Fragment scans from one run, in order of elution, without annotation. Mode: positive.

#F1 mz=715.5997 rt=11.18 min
intense, > 30 %: [715.5996]
moderate, 10–30 %: [352.2785]
faint, ≤ 10 %: [116.0432 / 236.2218 / 283.2483 / 353.2791 / 359.0212 / 380.3158 / 411.3510 / 434.1437 / 439.3999 / 520.8774 / 645.4374 / 712.5950 / 713.5673]

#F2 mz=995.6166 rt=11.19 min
intense, > 30 %: [995.6215]
moderate, 10–30 %: [355.0621 / 429.0838 / 445.0761 / 519.1003 / 651.2482 / 657.2924 / 683.2805 / 716.3058 / 717.3130 / 961.5720 / 962.5766 / 963.5923 / 964.5857]
faint, ≤ 10 %: [359.0191 / 371.0931 / 623.2559 / 685.2833]

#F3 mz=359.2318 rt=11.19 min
intense, > 30 %: [359.2301]
moderate, 10–30 %: [357.2017]
faint, ≤ 10 %: [357.2539]

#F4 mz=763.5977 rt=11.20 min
intense, > 30 %: [704.5237 / 705.5269]
moderate, 10–30 %: [402.2944 / 706.5302]
faint, ≤ 10 %: [403.2990 / 461.3651 / 486.1962 / 696.5855 / 707.5373 / 760.6006 / 760.6438 / 761.6044 / 763.5999]

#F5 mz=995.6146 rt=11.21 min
intense, > 30 %: [995.6171]
moderate, 10–30 %: [355.0623 / 651.2440 / 657.2929 / 716.3091 / 717.3107 / 961.5685 / 963.5869 / 964.5972]
faint, ≤ 10 %: [223.0468 / 299.0473 / 359.0184 / 658.2922 / 683.2765 / 685.2919 / 718.3114 / 930.5486 / 965.5866]

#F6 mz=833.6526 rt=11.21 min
intense, > 30 %: [833.6503]
moderate, 10–30 %: [704.5218 / 831.5919]
faint, ≤ 10 %: [184.0541 / 402.2929 / 522.3787 / 583.2504 / 678.6378 / 705.5298 / 706.5295 / 707.5297 / 727.5179 / 730.5491 / 830.5933]

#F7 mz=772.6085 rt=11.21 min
intense, > 30 %: [704.6173 / 705.6237]
moderate, 10–30 %: [706.6198]
faint, ≤ 10 %: [104.0800 / 223.0503 / 355.0644 / 726.6030 / 727.5992 / 768.6308 / 769.6397]

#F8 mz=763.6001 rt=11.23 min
intense, > 30 %: [704.5238 / 705.5283]
moderate, 10–30 %: [402.2924 / 706.5329 / 763.5981]
faint, ≤ 10 %: [299.0506 / 309.2719 / 403.2948 / 461.3647 / 707.5314 / 761.5284 / 761.5901]

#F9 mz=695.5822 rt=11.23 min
intense, > 30 %: [695.5819]
faint, ≤ 10 %: [133.0753 / 147.0914 / 238.0652 / 615.5435 / 616.5402 / 691.4958 / 692.1373 / 692.5885 / 693.1263 / 693.4415 / 693.5778 / 693.7136]

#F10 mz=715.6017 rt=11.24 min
intense, > 30 %: [352.2769 / 715.6011]
faint, ≤ 10 %: [116.0447 / 236.1356 / 237.0786 / 237.2051 / 254.2294 / 306.2653 / 308.2847 / 353.2808 / 380.3065 / 411.3551 / 439.3886 / 644.4332 / 648.5808 / 712.5739 / 713.6813]

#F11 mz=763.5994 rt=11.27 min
intense, > 30 %: [704.5242 / 705.5291]
moderate, 10–30 %: [402.2933 / 706.5334 / 763.6041]
faint, ≤ 10 %: [225.0277 / 239.0795 / 299.0528 / 300.0485 / 301.0490 / 355.0568 / 356.0612 / 359.0182 / 361.0190 / 403.2988 / 417.0272 / 707.5291 / 761.6025]

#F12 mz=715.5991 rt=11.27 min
intense, > 30 %: [352.2766 / 715.6013]
moderate, 10–30 %: [353.2808]
faint, ≤ 10 %: [116.0459 / 195.0793 / 354.2890 / 371.0946 / 380.3089 / 411.3514 / 412.3568 / 431.0756 / 461.3195 / 489.3559 / 646.4612 / 648.5890 / 651.4125 / 713.4417 / 713.6197]

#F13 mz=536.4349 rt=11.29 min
intense, > 30 %: [105.0429 / 119.0614 / 121.0755 / 123.0919 / 133.0785 / 145.0783 / 147.0946 / 157.0806 / 159.0956 / 161.1121 / 171.0981 / 177.1442 / 197.1146 / 209.1160 / 211.1318 / 444.3678 / 534.4983]
moderate, 10–30 %: [189.1461]

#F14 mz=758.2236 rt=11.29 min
intense, > 30 %: [239.0800 / 281.0393 / 299.0505 / 355.0606 / 359.0197 / 415.0303 / 429.0822]
moderate, 10–30 %: [147.0432 / 149.0225 / 167.0352 / 221.0688 / 225.0276 / 300.0509 / 341.0098 / 356.0614 / 430.0841 / 503.1025 / 704.5223]

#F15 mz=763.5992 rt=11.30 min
intense, > 30 %: [704.5239 / 705.5264]
moderate, 10–30 %: [239.0819 / 299.0511 / 300.0526 / 301.0471 / 357.0592 / 359.0197 / 361.0184 / 402.2924 / 706.5302]
faint, ≤ 10 %: [167.0346 / 281.0413 / 355.0630 / 360.0219 / 416.0307 / 417.0271 / 505.1004]

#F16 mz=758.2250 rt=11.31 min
intense, > 30 %: [149.0233 / 239.0804 / 281.0396 / 299.0508 / 355.0616 / 359.0208 / 415.0312]
moderate, 10–30 %: [167.0355 / 221.0686 / 225.0279 / 300.0515 / 301.0484 / 341.0094 / 360.0209 / 429.0822 / 430.0827 / 503.1059 / 504.1039]

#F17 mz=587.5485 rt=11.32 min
intense, > 30 %: [587.5486]
faint, ≤ 10 %: [99.0677 / 331.2939 / 584.5212 / 585.5327 / 585.5905]

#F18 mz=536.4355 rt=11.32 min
intense, > 30 %: [105.0434 / 119.0607 / 121.0776 / 123.0923 / 133.0770 / 143.0630 / 145.0795 / 147.0949 / 157.0806 / 171.0975 / 175.1294 / 185.1174 / 187.1305 / 199.1296 / 209.1168 / 211.1299 / 444.3704 / 534.5010]

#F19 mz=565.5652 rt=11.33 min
intense, > 30 %: [282.2669 / 299.2963 / 310.3002]
moderate, 10–30 %: [281.2831 / 283.2701 / 309.3141 / 311.3039 / 327.3275 / 565.5627]
faint, ≤ 10 %: [284.2733 / 300.2971 / 328.3264 / 562.5351 / 563.1158 / 563.5444]

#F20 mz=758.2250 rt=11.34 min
intense, > 30 %: [239.0801 / 281.0389 / 299.0506 / 355.0614 / 359.0204 / 415.0299 / 429.0838]
moderate, 10–30 %: [149.0233 / 167.0351 / 221.0679 / 225.0282 / 300.0515 / 301.0485 / 341.0088 / 356.0632 / 360.0230 / 416.0327 / 503.1042]

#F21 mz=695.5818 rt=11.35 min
intense, > 30 %: [695.5830]
faint, ≤ 10 %: [115.0615 / 237.0589 / 530.2629 / 559.5110 / 615.5446 / 616.5591 / 692.1488 / 692.4946 / 692.5916 / 692.6954 / 693.1469 / 693.4477 / 693.5579 / 693.5954]

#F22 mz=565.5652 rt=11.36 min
intense, > 30 %: [282.2672 / 310.3006]
moderate, 10–30 %: [281.2823 / 283.2691 / 299.2951 / 309.3179 / 311.3030 / 327.3276 / 565.5632]
faint, ≤ 10 %: [312.3110 / 328.3325 / 562.5339 / 563.3787 / 563.5360]

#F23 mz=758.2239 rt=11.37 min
intense, > 30 %: [239.0801 / 281.0390 / 299.0508 / 355.0623 / 359.0201 / 415.0304]
moderate, 10–30 %: [149.0229 / 167.0355 / 221.0684 / 225.0278 / 300.0511 / 301.0490 / 341.0093 / 360.0218 / 416.0302 / 429.0837 / 430.0834 / 503.1042]

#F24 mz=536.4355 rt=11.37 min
intense, > 30 %: [95.0584 / 119.0611 / 121.0771 / 133.0778 / 145.0784 / 147.0952 / 157.0791 / 159.0970 / 161.1117 / 171.0971 / 173.1121 / 177.1449 / 183.0970 / 185.1139 / 197.1156 / 209.1154 / 444.3690 / 534.5013]

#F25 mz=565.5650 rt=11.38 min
intense, > 30 %: [282.2671 / 299.2963 / 310.2999 / 327.3272]
moderate, 10–30 %: [281.2834 / 283.2715 / 309.3182 / 311.3023 / 565.5637]
faint, ≤ 10 %: [264.2599 / 284.2722 / 300.2918 / 306.2681 / 312.2987 / 328.3289 / 562.5347 / 563.3592 / 563.5351]

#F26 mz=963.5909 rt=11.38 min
intense, > 30 %: [603.2242 / 635.2501 / 653.2607 / 654.2647 / 931.5629 / 932.5646]
moderate, 10–30 %: [604.2256 / 636.2520 / 637.2364 / 652.2531 / 913.5519 / 914.5514 / 933.5722]
faint, ≤ 10 %: [559.2303 / 593.2438 / 634.2404 / 638.2327 / 655.2628]

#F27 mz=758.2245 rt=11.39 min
intense, > 30 %: [239.0802 / 281.0389 / 299.0501 / 355.0617 / 359.0202 / 415.0308]
moderate, 10–30 %: [147.0431 / 149.0231 / 167.0351 / 221.0692 / 225.0276 / 282.0390 / 300.0515 / 341.0092 / 360.0198 / 416.0314 / 429.0835 / 503.1041]

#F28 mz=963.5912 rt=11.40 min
intense, > 30 %: [603.2235 / 635.2504 / 653.2600 / 654.2627 / 931.5628 / 932.5641]
moderate, 10–30 %: [559.2314 / 604.2263 / 636.2544 / 637.2374 / 652.2535 / 913.5519 / 914.5565 / 933.5742]
faint, ≤ 10 %: [560.2322 / 593.2379 / 638.2431 / 655.2623]

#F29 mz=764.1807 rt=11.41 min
intense, > 30 %: [704.5247 / 705.5309 / 764.1793]
moderate, 10–30 %: [167.0366 / 225.0262 / 239.0808 / 281.0403 / 283.0367 / 299.0499 / 300.0503 / 301.0486 / 357.0605 / 359.0197 / 361.0190 / 402.2910 / 417.0277 / 706.5309]
faint, ≤ 10 %: [355.0597]

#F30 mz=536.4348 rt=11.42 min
intense, > 30 %: [105.0436 / 119.0609 / 121.0763 / 123.0922 / 133.0776 / 145.0792 / 147.0953 / 157.0805 / 159.0964 / 161.1123 / 171.0970 / 173.1130 / 175.1286 / 177.1449 / 183.0979 / 185.1143 / 197.1149 / 444.3691]

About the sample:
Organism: Rivulariaceae (cyanobacteria)
Mass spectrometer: maXis
Preparation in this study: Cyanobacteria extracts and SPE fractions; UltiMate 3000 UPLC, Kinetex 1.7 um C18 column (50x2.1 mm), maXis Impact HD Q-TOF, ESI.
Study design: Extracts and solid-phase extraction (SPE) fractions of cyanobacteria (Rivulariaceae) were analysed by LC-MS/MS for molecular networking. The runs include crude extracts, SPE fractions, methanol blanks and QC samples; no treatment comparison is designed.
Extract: crude extract
Method: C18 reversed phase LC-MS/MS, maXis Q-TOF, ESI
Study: Cyanobacteria extracts and fractions - LC-MSMS
